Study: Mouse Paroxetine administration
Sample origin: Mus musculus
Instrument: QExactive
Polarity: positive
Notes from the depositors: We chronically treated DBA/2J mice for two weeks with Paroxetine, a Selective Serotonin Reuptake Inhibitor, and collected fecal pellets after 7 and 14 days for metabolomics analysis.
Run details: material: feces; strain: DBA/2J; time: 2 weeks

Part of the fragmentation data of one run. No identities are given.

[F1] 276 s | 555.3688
strong (>30%): 555.3641
medium (5-30%): 59.0498 70.0656 95.0853 115.0754 121.1019 277.0900 332.2615 367.2567
weak (<5%): 67.0546 73.8959 81.0703 84.0808 86.0970 128.1691 368.8453
